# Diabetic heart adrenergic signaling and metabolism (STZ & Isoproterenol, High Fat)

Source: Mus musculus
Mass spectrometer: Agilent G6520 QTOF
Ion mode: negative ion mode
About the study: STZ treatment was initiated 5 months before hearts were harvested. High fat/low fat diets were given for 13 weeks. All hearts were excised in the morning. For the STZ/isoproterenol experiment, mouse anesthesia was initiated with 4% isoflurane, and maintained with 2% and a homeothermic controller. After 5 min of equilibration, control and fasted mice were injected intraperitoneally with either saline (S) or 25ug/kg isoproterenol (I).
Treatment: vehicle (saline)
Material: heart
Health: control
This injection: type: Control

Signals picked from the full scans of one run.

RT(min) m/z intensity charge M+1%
1.94 550.293 1.6e3 - -
1.94 453.278 1.6e3 - -
1.94 540.318 1.5e3 - -
1.94 553.184 1.4e3 - -
1.94 394.246 1.3e3 - -
1.94 652.542 1.3e3 - -
1.94 115.035 1.3e3 - -
1.94 508.312 1.1e3 - -
1.94 511.197 1.1e3 - -
1.94 479.288 1.1e3 - -
1.94 612.289 1.0e3 - -
1.94 562.282 8.4e2 - -
1.95 242.168 4.2e3 1 21
1.95 157.115 3.6e3 - -
1.95 350.292 2.0e3 - -
1.95 326.293 1.8e3 - -
1.95 312.230 1.7e3 - -
1.95 343.213 1.7e3 - -
1.95 367.226 1.6e3 - -
1.95 583.342 1.6e3 - -
1.95 455.298 1.1e3 - -
1.95 793.287 1.1e3 - -
1.95 136.036 1.0e3 - -
1.95 116.903 8.7e2 - -
1.97 322.265 2.1e3 - -
1.97 644.569 1.7e3 1 49
1.97 269.228 1.7e3 - -
1.97 447.186 1.7e3 - -
1.97 892.579 1.6e3 1 52
1.97 394.251 1.5e3 - -
1.97 278.116 1.4e3 - -
1.97 278.215 1.4e3 - -
1.97 324.274 1.3e3 - -
1.97 313.239 1.2e3 - -
1.97 369.173 1.2e3 - -
1.97 590.286 1.0e3 - -
1.97 146.019 1.0e3 - -
1.97 357.187 1.0e3 - -
1.97 346.264 9.9e2 - -
1.97 118.897 9.4e2 - -
1.97 601.215 8.3e2 - -
1.99 443.319 4.5e3 1 32
1.99 227.191 3.6e3 - -
1.99 265.099 3.1e3 - -
1.99 306.244 2.3e3 - -
1.99 421.271 2.0e3 - -
1.99 632.574 1.5e3 1 54
1.99 596.284 1.5e3 - -
1.99 399.261 1.1e3 - -
1.99 351.204 1.1e3 - -
1.99 287.221 8.4e2 - -
2.00 287.150 2.7e3 - -
2.00 411.256 2.0e3 - -
2.00 112.045 1.7e3 - -
2.00 662.263 1.5e3 - -
2.00 60.990 1.3e3 - -
2.00 241.201 1.3e3 - -
2.00 265.239 1.1e3 - -
2.00 451.167 1.0e3 - -
2.00 728.972 8.8e2 - -
2.00 519.250 8.7e2 - -
2.02 207.062 2.1e3 - -
2.02 239.227 2.0e3 - -
2.02 399.182 2.0e3 - -
2.02 85.025 1.5e3 - -
2.02 251.189 1.5e3 - -
2.02 479.172 1.3e3 - -
2.02 323.270 1.1e3 - -
2.02 894.573 1.0e3 - -
2.02 113.020 9.4e2 - -
2.02 537.264 8.4e2 - -
2.04 168.058 2.5e3 - -
2.04 134.041 1.5e3 - -
2.04 339.318 1.3e3 - -
2.04 658.534 1.2e3 - -
2.04 529.275 1.1e3 - -
2.04 601.312 1.1e3 - -
2.04 241.205 9.9e2 - -
2.04 523.275 8.7e2 - -
2.05 634.593 2.1e3 1 49
2.05 263.105 1.6e3 - -
2.05 600.215 1.4e3 - -
2.05 533.365 1.1e3 - -
2.05 385.157 9.1e2 - -
2.07 165.065 3.3e3 - -
2.07 123.005 2.6e3 - -
2.07 253.080 2.0e3 - -
2.07 660.240 1.8e3 - -
2.07 794.546 1.4e3 - -
2.07 59.080 1.0e3 - -
2.07 146.074 9.2e2 - -
2.09 241.072 1.9e3 - -
2.09 473.365 1.8e3 - -
2.09 359.105 1.6e3 - -
2.09 817.596 1.4e3 - -
2.09 286.088 9.0e2 - -
2.10 641.550 4.5e3 - -
2.10 311.280 4.4e3 1 25
2.10 371.054 2.8e3 1 40
2.10 285.088 2.7e3 - -
2.10 646.590 2.1e3 1 51
2.10 213.115 2.1e3 - -
2.10 725.512 2.0e3 1 58
2.10 694.609 1.7e3 - -
2.10 149.001 1.7e3 - -
2.10 648.605 1.7e3 1 48
2.10 477.323 1.0e3 - -
2.10 506.298 9.1e2 - -
2.10 91.018 9.1e2 - -
2.12 551.316 3.9e3 - -
2.12 642.554 3.7e3 - -
2.12 163.054 2.7e3 - -
2.12 108.990 2.5e3 - -
2.12 372.290 2.4e3 - -
2.12 676.499 8.7e2 - -
2.14 816.528 3.4e3 - -
2.14 441.251 3.1e3 - -
2.14 748.504 2.1e3 - -
2.14 819.590 1.9e3 - -
2.14 222.089 1.8e3 - -
2.14 724.508 1.7e3 - -
2.14 592.343 1.5e3 2 49
2.14 263.031 1.4e3 - -
2.14 593.341 1.3e3 - -
2.14 937.971 1.1e3 - -
2.14 789.529 1.0e3 - -
2.14 547.273 9.8e2 - -
2.14 776.535 8.7e2 - -
2.14 906.431 8.7e2 - -
2.15 449.160 4.4e3 1 29
2.15 821.603 4.3e3 - -
2.15 365.233 4.3e3 1 27
2.15 872.563 3.9e3 1 54
2.15 896.567 3.6e3 1 60
2.15 822.584 3.2e3 1 67
2.15 435.157 3.1e3 - -
2.15 834.560 2.4e3 - -
2.15 846.588 2.3e3 - -
2.15 849.621 1.9e3 - -
2.15 260.061 1.7e3 - -
2.15 844.571 1.6e3 - -
2.15 766.517 1.5e3 - -
2.15 835.585 1.5e3 - -
2.15 778.547 1.4e3 - -
2.15 851.612 1.4e3 - -
2.15 599.502 1.4e3 - -
2.15 1010.718 1.3e3 - -
2.15 768.516 1.3e3 - -
2.15 836.585 1.2e3 1 73
2.15 804.549 1.2e3 - -
2.15 549.291 1.2e3 - -
2.15 374.283 1.1e3 - -
2.15 120.034 1.1e3 - -
2.15 201.043 1.1e3 - -
2.15 633.475 1.0e3 - -
2.15 667.464 1.0e3 - -
2.15 746.506 9.9e2 - -
2.15 762.516 9.8e2 - -
2.15 808.545 9.7e2 - -
2.15 803.553 9.7e2 - -
2.15 1035.735 8.3e2 - -
2.17 669.548 4.0e3 - -
2.17 587.303 3.7e3 1 45
2.17 281.027 2.9e3 - -
2.17 405.287 2.0e3 - -
2.17 818.581 1.9e3 - -
2.17 871.547 1.7e3 - -
2.17 850.612 1.6e3 - -
2.17 509.341 1.4e3 - -
2.17 767.524 1.3e3 - -
2.17 779.541 1.1e3 1 64
2.17 231.036 1.1e3 - -
2.17 269.046 9.6e2 - -
2.17 1007.699 9.2e2 - -
2.17 770.535 8.2e2 - -
2.19 707.509 4.5e3 - -
2.19 702.585 2.5e3 - -
2.19 513.318 1.7e3 - -
2.19 935.591 1.6e3 1 62
2.19 521.256 1.4e3 - -
2.19 634.577 1.1e3 - -
2.19 442.256 1.0e3 - -
2.19 824.954 8.8e2 - -
2.20 229.039 3.2e3 - -
2.20 449.310 2.3e3 1 29
2.20 689.473 2.2e3 - -
2.20 755.522 1.9e3 1 65
2.20 1009.714 1.9e3 - -
2.20 754.531 1.8e3 - -
2.20 847.601 1.6e3 - -
2.20 760.523 1.4e3 - -
2.20 289.058 1.3e3 - -
2.20 691.493 1.2e3 - -
2.20 743.533 1.1e3 - -
2.20 825.565 1.0e3 - -
2.20 828.550 9.4e2 - -
2.22 661.466 3.9e3 1 44
2.22 832.612 1.4e3 1 67
2.22 699.546 1.1e3 - -
2.22 737.317 1.0e3 1 64
